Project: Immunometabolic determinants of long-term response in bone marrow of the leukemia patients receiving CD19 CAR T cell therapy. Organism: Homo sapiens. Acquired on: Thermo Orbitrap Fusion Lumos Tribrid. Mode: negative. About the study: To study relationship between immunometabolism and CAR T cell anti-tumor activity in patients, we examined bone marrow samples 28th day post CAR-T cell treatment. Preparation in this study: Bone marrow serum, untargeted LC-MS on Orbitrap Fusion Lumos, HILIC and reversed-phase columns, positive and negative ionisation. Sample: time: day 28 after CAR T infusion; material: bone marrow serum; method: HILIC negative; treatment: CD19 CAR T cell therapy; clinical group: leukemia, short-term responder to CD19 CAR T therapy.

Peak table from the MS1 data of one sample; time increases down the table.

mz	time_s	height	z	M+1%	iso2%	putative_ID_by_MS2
223.0071	50	2.5e6	-	-	-	C10H7O4S-
473.2829	50	9.7e6	1	30	5	C28H42O4P-
253.0177	50	2.0e6	1	9	-	C11H9O5S-
187.0071	51	1.8e7	1	7	5	C7H7O4S-
279.1634	51	1.5e6	-	-	-
465.3046	51	4.4e7	1	31	3
172.9914	51	3.4e7	1	7	4
505.3361	51	2.0e7	1	35	-
507.3512	51	1.9e7	1	34	-
265.1479	51	1.1e7	1	13	5
493.3361	51	1.9e6	-	-	-
309.1731	51	1.7e6	1	13	-
326.0012	51	1.5e6	-	-	-
93.0345	51	1.4e6	-	-	-
289.0751	51	1.4e6	-	-	-
479.2840	52	7.4e6	1	29	2
153.0193	52	6.0e6	1	8	-
165.0408	52	2.0e6	1	4	6
313.0786	53	1.5e6	-	-	-
367.2642	54	3.7e7	1	27	3
112.9856	54	1.3e7	-	-	-
182.9886	54	5.6e6	1	3	-
204.9464	54	5.6e6	-	-	-	C7H3Cl2O3-
206.9434	54	3.6e6	-	-	-
469.9913	54	2.9e6	-	-	-
250.1449	54	2.0e6	-	-	-
448.0093	55	5.9e7	1	18	8
368.0522	55	5.5e6	1	15	-
350.0417	55	5.2e6	1	15	-
229.9967	55	3.2e6	-	-	-
339.2000	55	4.9e7	1	20	4
245.0489	55	2.1e6	-	-	-	C10H13O5S-
491.2840	55	2.0e6	-	-	-
311.9749	55	1.5e6	-	-	-
365.0951	56	4.2e8	1	24	31	Atovaquone, C22H19ClO3 [M-H]-
325.1844	56	9.2e7	1	20	4
395.1899	56	4.2e6	-	-	-
416.0225	56	1.5e6	-	-	-
311.1688	56	1.3e8	1	19	4	C17H27O3S-
427.2163	56	1.2e7	1	25	-
381.3739	56	4.0e6	1	29	-
391.3584	56	3.4e6	-	-	-
393.3740	56	2.6e6	1	29	-
395.3895	56	2.4e6	-	-	-
379.3581	56	2.1e6	-	-	-
239.0597	57	1.5e8	-	-	-
223.0283	57	1.2e8	-	-	-	C7H11O6S-
297.1530	57	6.0e7	1	17	4	C16H25O3S-
240.0596	57	2.0e7	-	-	-
224.0280	57	1.6e7	-	-	-
241.0566	57	1.4e7	-	-	-
225.0253	57	1.1e7	-	-	-
374.2448	57	1.1e7	-	-	-
365.3426	57	8.1e6	-	-	-
353.3427	57	5.1e6	-	-	-
387.3269	57	2.3e6	-	-	-
377.3425	57	1.5e6	-	-	-
417.3225	58	1.1e8	1	25	4
309.2800	58	9.2e7	1	22	-
367.1583	58	9.1e7	1	22	3
357.2801	58	1.4e7	-	-	-
337.3112	58	9.1e6	-	-	-
359.2958	58	9.1e6	-	-	-
333.2801	58	8.1e6	-	-	-
397.3325	58	6.6e6	1	27	-
355.2645	58	5.2e6	-	-	-
339.3269	58	4.6e6	-	-	-
335.2957	58	4.6e6	-	-	-
393.2779	58	3.7e6	-	-	-
433.3691	58	3.4e6	1	35	-
641.5717	58	3.3e6	-	-	-
363.3272	58	3.1e6	-	-	-
435.3846	58	2.3e6	1	36	-
431.3536	58	2.2e6	-	-	-
385.3113	58	2.1e6	-	-	-
377.2003	58	2.1e6	-	-	-
329.2486	58	2.0e8	1	24	-	C22H33O2-
283.2638	58	1.6e8	1	22	-
369.1740	58	1.6e8	1	23	4
305.2486	58	9.9e7	1	22	-
331.2643	58	8.9e7	1	24	-
307.2643	58	5.2e7	1	20	-
411.3847	58	4.2e7	1	30	-
415.3069	58	2.0e7	1	25	-
409.3691	58	1.2e7	1	33	-
423.3848	58	1.2e7	1	28	-
421.3691	58	1.0e7	1	28	-
295.2643	58	7.7e6	1	21	-
425.4003	58	5.1e6	-	-	-
407.3535	58	4.7e6	1	23	-
427.3795	58	3.7e6	-	-	-
70.3120	58	2.3e6	-	-	-
419.3535	58	2.2e6	1	31	-
395.3170	58	2.0e6	-	-	-
353.3066	58	1.4e6	-	-	-
281.2482	59	1.2e9	1	20	2
327.2331	59	2.5e8	1	24	-	FA 22:6, C22H32O2 [M-H]-
303.2330	59	2.3e8	1	22	-	C20H32O2 [M-H]-
389.2910	59	7.4e7	1	24	3
301.2174	59	5.0e7	1	19	-
397.3688	59	2.5e7	1	30	-
611.5263	59	7.9e6	1	38	23
269.2487	59	5.1e6	1	12	-
413.2914	59	4.9e6	1	27	-
637.5419	59	4.2e6	1	49	-
395.3533	59	2.7e6	-	-	-
282.2594	59	2.6e6	-	-	-
70.3132	59	2.3e6	-	-	-
315.2328	59	1.9e6	-	-	-
178.2969	59	1.9e6	-	-	-
635.5264	59	1.6e6	-	-	-
279.2332	59	8.6e8	1	20	-	C18H31O2-
255.2329	59	2.7e8	1	17	1
277.2176	59	1.1e8	1	19	-
253.2174	59	9.1e7	1	17	-
441.3954	59	1.6e7	-	-	-
439.3797	59	7.0e6	1	32	-
267.2330	59	5.8e6	1	25	-
609.5112	59	5.3e6	-	-	-
365.2465	59	3.1e6	1	22	32
275.2020	59	2.7e6	-	-	-
585.5109	59	2.5e6	-	-	-
431.3018	59	2.3e6	-	-	-
361.2599	59	1.9e6	-	-	-
341.2697	59	1.4e6	-	-	-
583.2569	60	2.8e7	1	37	-
557.4579	60	2.5e7	1	40	-	C36H61O4-
295.2279	60	1.9e7	1	19	-
297.2436	60	1.8e7	1	17	-
227.2017	60	1.3e7	1	14	-
261.0150	60	1.2e7	-	-	-
559.4729	60	8.2e6	1	38	-
313.1196	60	7.4e6	1	15	-
437.3641	60	5.9e6	1	26	-
447.3121	60	5.7e6	1	27	-
397.2057	60	3.8e6	-	-	-
561.4886	60	3.6e6	-	-	-
551.4681	60	3.4e6	1	43	-
249.1861	60	2.9e6	-	-	-
523.4368	60	2.4e6	1	36	-
297.2073	60	2.4e6	-	-	-
453.3951	60	2.3e6	1	28	-
285.1244	60	1.8e6	-	-	-
241.2175	60	1.6e6	-	-	-
481.4265	60	1.4e6	-	-	-
495.4058	60	2.7e7	1	29	-	C30H55O5-
501.3954	60	1.1e7	1	35	-
116.9285	60	1.1e7	-	-	-
503.4108	60	8.9e6	1	32	-
337.1003	60	8.6e6	-	-	-
549.4530	60	7.5e6	1	38	-
577.4840	60	6.8e6	1	37	-
451.3797	60	6.4e6	1	31	-
293.2123	60	5.6e6	1	17	-
477.3952	60	5.3e6	-	-	-
529.4267	60	3.9e6	-	-	-
313.2388	60	3.9e6	1	21	-
505.4263	60	3.2e6	-	-	-
339.0972	60	3.1e6	-	-	-
461.3642	60	3.0e6	-	-	-
225.1861	60	2.8e6	-	-	-
531.4421	60	2.7e6	-	-	-
479.3746	60	2.6e6	-	-	-
463.3798	60	2.5e6	-	-	-
555.4640	60	2.4e6	-	-	-
479.4105	60	2.1e6	-	-	-
555.4418	60	2.0e6	-	-	-
469.3898	60	1.5e6	-	-	-
398.0629	61	3.7e7	1	17	-
269.1312	61	2.9e7	1	14	-	C14H22O3P-
447.3484	61	2.9e7	1	31	-	C28H47O4-
449.3640	61	2.3e7	1	32	-	C28H49O4-
207.1026	61	1.7e7	1	14	-	C12H15O3-
425.3641	61	1.7e7	1	28	-	C26H49O4-
493.3902	61	1.5e7	1	34	-
521.4213	61	1.4e7	1	32	-
575.4685	61	1.4e7	1	37	-
473.3640	61	1.2e7	1	34	-
573.4530	61	1.0e7	1	36	-
475.3795	61	8.5e6	1	27	-
411.3484	61	7.8e6	1	24	-
163.1129	61	5.9e6	-	-	-
423.3485	61	5.7e6	1	28	-
269.2122	61	5.3e6	-	-	-
435.3484	61	5.1e6	1	36	-
433.3329	61	4.7e6	1	31	-
547.4371	61	3.4e6	1	38	-
409.3327	61	2.5e6	-	-	-
397.3326	61	2.4e6	-	-	-
499.3797	61	1.9e6	-	-	-
471.3484	61	1.9e6	-	-	-
459.3485	61	1.8e6	-	-	-
571.4374	61	1.5e6	1	45	-
445.3328	62	4.6e7	1	29	-
539.4320	62	3.1e7	1	35	8	C32H59O6-
595.4950	62	3.0e7	1	37	8	C36H67O6-
299.2592	62	1.1e7	1	18	-
439.3434	62	1.0e7	1	29	-
421.3329	62	8.8e6	1	29	-
519.4056	62	8.5e6	1	33	-
517.3901	62	8.2e6	1	34	-
419.3172	62	5.4e6	1	30	-
451.3434	62	5.1e6	1	26	-
431.3172	62	3.6e6	1	29	62
453.3590	62	3.4e6	1	30	-
545.4216	62	3.2e6	1	38	-
579.4990	62	2.2e6	1	35	-
395.3169	62	1.9e6	-	-	-
407.3170	62	1.6e6	-	-	-
359.2076	62	9.5e7	1	19	-	C18H31O7-
593.4794	62	2.5e7	1	37	-	C36H65O6-
467.3745	62	2.4e7	1	32	-	C28H51O5-
465.3588	62	1.8e7	1	29	-	C28H49O5-
391.2855	62	1.6e7	1	25	-
463.3435	62	1.4e7	1	33	-	C28H47O5-
158.9391	62	1.1e7	-	-	-
491.3745	62	1.0e7	1	34	-
437.3277	62	7.8e6	1	30	-
591.4640	62	6.6e6	1	42	-
489.3589	62	6.5e6	1	32	-
144.0455	62	5.8e6	1	8	-
357.1921	62	4.7e6	-	-	-
461.3278	62	4.6e6	1	33	-
443.3172	62	4.4e6	-	-	-
341.1970	62	3.8e6	-	-	-
567.4633	62	3.8e6	1	36	-
435.3121	62	3.6e6	-	-	-
417.3016	62	3.2e6	-	-	-
535.4008	62	3.1e6	1	40	-
393.3013	62	2.8e6	-	-	-
515.3746	62	2.8e6	-	-	-
409.2964	62	2.4e6	-	-	-
565.4478	62	2.1e6	1	36	-
533.3850	62	1.9e6	1	34	-
407.2806	62	1.7e6	-	-	-
405.3014	62	1.7e6	-	-	-
185.1183	62	1.6e6	-	-	-
411.3121	62	1.5e6	-	-	-
537.4161	63	2.5e7	1	36	-
293.1759	63	1.7e7	1	19	-
271.2278	63	1.3e7	1	15	-	C16H31O3-
365.2697	63	1.1e7	1	19	-
511.4005	63	8.4e6	1	38	-
483.3693	63	6.2e6	1	33	-
399.1007	63	6.2e6	1	22	30
509.3847	63	6.0e6	1	35	-
481.3537	63	4.8e6	1	28	-
236.1054	63	4.6e6	-	-	-
221.1547	63	4.2e6	-	-	-
311.2229	63	3.8e6	-	-	-
313.2386	63	3.5e6	-	-	-
479.3380	63	3.0e6	-	-	-
315.2541	63	2.8e6	-	-	-
309.1710	63	2.7e6	-	-	-
507.3693	63	2.6e6	1	37	-
389.2697	63	2.2e6	-	-	-
453.3225	63	2.0e6	-	-	-
121.0295	63	1.6e6	-	-	-
363.2540	63	1.5e6	-	-	-
126.9050	63	1.4e6	-	-	-
505.3539	63	1.4e6	-	-	-
382.0679	63	2.6e7	1	17	4	C16H14F2N3O4S-
229.9967	63	2.0e7	1	8	4
100.9336	66	2.3e6	-	-	-
130.9442	66	1.4e6	-	-	-
582.3779	70	5.0e6	1	32	7	LPC 18:0, C26H54NO7P [M+CH3COO]-
554.3464	71	1.6e7	1	28	6
580.3623	71	4.0e6	1	30	-	C28H55NO9P-
578.3469	71	3.5e6	1	33	-
480.3099	72	5.3e6	1	25	4	C23H47NO7P-
254.9817	73	4.3e6	1	6	5	C6H7O9S-
297.2435	74	2.2e6	1	20	-
271.2279	75	1.8e6	1	19	-	C16H31O3-
238.0775	76	5.0e6	2	25	-
495.4058	76	2.6e6	1	30	-	C30H55O5-
158.0612	76	2.5e6	1	10	-
557.4578	76	2.2e6	1	39	-
383.1535	77	2.0e6	1	21	-
371.1899	77	1.8e6	1	22	-
583.2567	78	1.9e7	1	36	7
399.1007	78	7.9e6	1	23	28
337.1003	78	7.6e6	1	22	31
359.2077	78	6.5e6	1	19	-	C18H31O7-
501.3954	78	1.4e6	1	36	-
112.9856	78	1.5e7	-	-	-
425.3642	78	4.5e6	1	26	5	C26H49O4-
449.3640	78	3.6e6	1	28	-
521.4213	78	2.5e6	1	35	-
575.4685	78	2.2e6	1	43	-
573.4531	78	1.8e6	-	-	-
144.0455	79	4.5e6	-	-	-	C9H6NO-
595.4950	79	6.3e6	1	39	10	C36H67O6-
493.3902	79	2.9e6	1	31	-
421.3329	79	2.6e6	1	30	-
439.3434	79	2.1e6	1	28	-
539.4321	80	7.4e6	1	35	7	C32H59O6-
447.3483	80	6.5e6	1	31	-
473.3639	80	2.2e6	1	36	-
419.3172	80	1.9e6	1	24	-
294.0555	81	1.3e8	1	13	5
445.3327	81	2.1e7	1	29	-	C28H45O4-
357.0512	81	1.4e7	1	13	3
593.4795	81	7.1e6	1	41	-	C36H65O6-
391.2856	81	6.0e6	-	-	-	C24H39O4-
198.0230	81	6.0e6	1	9	5	C8H8NO3S-
467.3745	81	1.4e7	1	32	5
465.3588	81	6.2e6	1	28	-	C28H49O5-
491.3746	81	3.6e6	1	31	-	C30H51O5-
437.3277	81	3.1e6	1	28	-	C26H45O5-
110.9758	81	2.9e6	-	-	-
413.2008	81	2.9e6	1	23	-
385.1692	81	2.3e6	1	22	-
443.3173	81	2.3e6	1	32	-
433.3328	81	1.6e6	1	25	-
397.1692	81	1.6e6	1	18	-
365.2698	82	6.6e6	1	24	-
463.3435	82	5.0e6	1	32	-
519.4057	82	3.4e6	1	31	-
591.4640	82	2.4e6	1	39	-
461.3279	82	1.8e6	1	28	-
435.3120	82	1.5e6	1	28	-
293.1760	82	7.6e6	1	18	2
236.1055	82	1.9e6	1	14	-
221.1548	82	1.5e6	-	-	-
517.3902	83	3.3e6	1	34	-
511.4007	83	2.5e6	1	33	-
315.2542	83	1.7e6	1	21	-	C18H35O4-
509.3850	83	1.7e6	1	32	-
600.4127	83	1.5e6	1	34	-
537.4163	84	1.4e7	1	32	-	C32H57O6-
238.0775	84	8.6e6	2	23	-
171.0122	84	1.8e6	-	-	-
313.2386	84	2.9e6	1	16	-
489.3589	84	2.7e6	1	31	-
171.1027	84	2.2e6	1	7	-
182.0459	85	2.3e6	1	8	-
483.3695	85	2.0e6	1	31	-
535.4008	85	1.8e6	1	33	-
481.3539	85	1.8e6	1	31	-
263.1288	85	1.5e6	-	-	-
431.3170	86	8.4e6	1	26	-
271.2278	86	4.1e6	1	15	-	C16H31O3-
268.0398	86	3.6e6	1	10	-	C10H10N3O4S-
425.2009	86	2.5e6	1	25	-	C22H33O6S-
385.2386	86	1.8e6	1	30	-
283.1088	86	1.6e6	1	17	-
311.2229	87	4.7e6	1	21	-
373.0461	88	1.6e6	1	15	4	C12H13N4O8S-
179.0575	90	5.4e6	1	7	-
242.1762	90	1.7e6	1	14	-	C13H24NO3-
557.3213	90	1.6e6	1	27	-
285.2072	90	1.4e6	1	20	-
309.2073	92	4.1e6	1	18	-
453.3226	93	1.4e6	1	30	-	C26H45O6-
112.9856	95	1.0e7	-	-	-
352.0574	95	2.5e6	1	17	-	4'-O-Demethyl pantoprazole sulfide, C15H13F2N3O3S [M-H]-
389.2700	95	2.4e6	1	24	-
449.3277	96	1.9e6	1	30	-
112.9856	97	1.0e7	-	-	-
391.2856	98	4.2e7	1	27	4
451.3069	98	8.6e6	1	29	4
243.0557	101	1.5e6	1	10	5	C8H11N4O3S-
211.0295	101	1.4e6	1	6	-
554.3468	102	2.8e6	-	-	-
310.0504	106	3.0e7	1	13	4	C12H12N3O5S-
198.0230	106	1.7e6	1	8	5	C8H8NO3S-
112.9856	107	1.1e7	-	-	-
151.0513	113	1.9e6	1	8	-	C7H7N2O2-
112.9858	115	1.0e7	-	-	-
121.0295	117	1.7e6	1	9	-
267.1237	120	3.3e6	-	-	-	C14H19O5-
129.0557	123	5.3e7	1	7	1
112.9856	123	1.1e7	-	-	-
111.0200	123	2.6e6	-	-	-
112.9858	129	1.1e7	-	-	-
112.9858	133	1.1e7	-	-	-
78.9188	134	3.8e6	-	-	-
287.9942	136	2.1e7	-	-	-
185.0220	136	1.4e6	-	-	-	C4H10O6P-
115.0403	137	1.8e7	-	-	-
158.9391	137	1.3e7	-	-	-
112.9856	137	1.2e7	-	-	-
134.8946	137	2.4e6	-	-	-
141.0169	137	1.8e6	1	6	-	C4H6NaO4-
159.9392	137	1.5e6	-	-	-
117.9286	138	1.8e6	-	-	-
116.9285	138	1.6e7	-	-	-
80.9170	140	1.7e7	-	-	-
236.1054	140	2.3e6	1	15	-
293.1759	141	8.9e6	1	18	2	C17H25O4-
224.0618	141	1.3e8	2	22	-
283.2642	141	1.1e7	1	19	2
311.1687	141	8.4e6	1	18	5	C17H27O3S-
325.1844	141	6.6e6	1	19	5	C18H29O3S-
297.1530	141	3.4e6	1	15	5	C16H25O3S-
339.2000	141	3.3e6	1	20	7
165.0417	141	2.8e6	1	7	-	1-Methylxanthine, C6H6N4O2 [M-H]-
242.1762	141	2.0e6	1	15	-	C13H24NO3-
221.1549	141	2.0e6	1	15	-	C14H21O2-
172.9580	141	1.5e6	1	11	7
